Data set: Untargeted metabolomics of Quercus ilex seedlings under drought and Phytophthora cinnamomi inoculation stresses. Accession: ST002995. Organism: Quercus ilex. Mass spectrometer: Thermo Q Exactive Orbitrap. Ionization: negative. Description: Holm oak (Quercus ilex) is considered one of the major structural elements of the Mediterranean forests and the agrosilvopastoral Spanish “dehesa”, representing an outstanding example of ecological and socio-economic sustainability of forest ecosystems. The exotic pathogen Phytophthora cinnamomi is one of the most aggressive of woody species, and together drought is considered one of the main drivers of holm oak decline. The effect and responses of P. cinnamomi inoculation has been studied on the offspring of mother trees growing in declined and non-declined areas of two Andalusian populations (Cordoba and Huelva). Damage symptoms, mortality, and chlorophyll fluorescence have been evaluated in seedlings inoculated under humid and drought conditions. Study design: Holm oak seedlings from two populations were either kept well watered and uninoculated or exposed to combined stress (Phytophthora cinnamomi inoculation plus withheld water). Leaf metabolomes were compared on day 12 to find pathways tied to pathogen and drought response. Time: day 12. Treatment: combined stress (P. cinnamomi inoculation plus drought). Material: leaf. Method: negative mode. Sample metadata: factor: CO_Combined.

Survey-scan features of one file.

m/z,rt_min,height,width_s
113.5553,12.18,9.2e5,8
91.0036,12.22,3.0e6,2
112.4199,12.23,8.2e5,5
158.9784,12.25,7.4e6,22
91.0036,12.25,3.4e6,2
112.9814,12.28,2.7e6,6
91.0036,12.30,3.4e6,4
78.9589,12.33,4.0e6,42
112.4208,12.33,7.8e5,3
112.4195,12.35,1.1e6,3
113.5552,12.35,1.1e6,4
684.8322,12.39,7.9e5,97
101.9336,12.40,1.9e6,56
113.5566,12.40,8.1e5,2
112.4205,12.42,7.9e5,2
91.0036,12.43,3.7e6,3
113.5558,12.43,9.0e5,1
78.9589,12.47,3.8e6,3
91.0036,12.48,3.6e6,7
112.4192,12.48,9.0e5,4
78.9589,12.49,4.0e6,2
656.8355,12.49,7.0e5,88
526.8757,12.50,2.4e6,109
610.8268,12.50,8.4e5,89
113.5556,12.52,1.1e6,4
746.8025,12.55,9.4e5,86
112.9815,12.56,3.1e6,11
542.8390,12.57,7.0e5,69
458.8885,12.59,3.9e6,104
616.8447,12.59,9.8e5,99
78.9589,12.61,4.2e6,10
91.0036,12.63,3.8e6,4
99.0063,12.63,1.2e6,142
113.5550,12.64,8.9e5,4
814.7899,12.64,8.6e5,86
181.9763,12.65,8.7e5,138
752.8195,12.65,7.2e5,45
112.9817,12.67,2.9e6,5
91.0036,12.71,3.3e6,4
594.8639,12.71,1.3e6,100
113.5553,12.71,1.1e6,3
112.4198,12.71,1.1e6,3
464.8539,12.71,9.9e5,69
228.9633,12.71,7.3e5,64
226.9658,12.72,4.0e6,97
144.9991,12.72,8.3e5,64
668.8165,12.72,6.5e5,59
113.5544,12.74,8.6e5,3
91.0036,12.75,3.5e6,2
548.8570,12.76,7.0e5,85
112.4205,12.76,7.3e5,4
300.9316,12.77,3.2e6,103
112.9821,12.79,2.8e6,3
588.8470,12.79,1.2e6,99
532.8414,12.80,1.1e6,63
510.8595,12.80,7.4e5,54
600.8293,12.81,8.9e5,78
113.5567,12.81,7.4e5,2
442.8724,12.81,1.3e6,72
112.4193,12.81,1.0e6,5
112.9814,12.82,2.9e6,4
78.9589,12.83,4.3e6,3
113.5551,12.83,1.0e6,5
112.4201,12.83,9.4e5,3
390.9010,12.84,5.8e6,110
678.8149,12.84,1.1e6,95
186.9387,12.84,9.7e5,102
527.4463,12.84,2.5e6,3
374.8848,12.84,1.6e6,71
112.9815,12.88,3.2e6,4
112.9815,12.91,2.9e6,7
86.9862,12.91,6.9e5,72
91.0036,12.95,3.7e6,10
112.9819,12.95,3.1e6,3
78.9589,12.96,4.2e6,7
113.5542,12.96,7.9e5,5
520.8587,12.97,2.0e6,96
306.8976,12.97,1.0e6,59
352.9029,12.98,1.9e6,73
112.4196,12.99,1.3e6,4
594.8125,13.00,8.4e5,61
284.9157,13.00,3.3e6,75
526.8244,13.00,1.0e6,57
112.9817,13.01,3.0e6,4
112.4202,13.01,1.0e6,3
452.8715,13.01,2.8e6,95
129.9756,13.01,1.3e6,70
384.8840,13.03,4.1e6,85
78.9589,13.03,4.7e6,2
160.9764,13.03,2.8e6,117
458.8370,13.03,9.1e5,51
146.9233,13.03,7.6e5,71
192.9286,13.04,9.6e5,155
644.8505,13.04,9.0e5,12
712.8377,13.04,6.7e5,8
508.8755,13.05,1.8e6,12
112.4208,13.05,9.7e5,2
78.9589,13.06,4.8e6,2
576.8630,13.06,1.4e6,15
390.8498,13.07,1.3e6,30
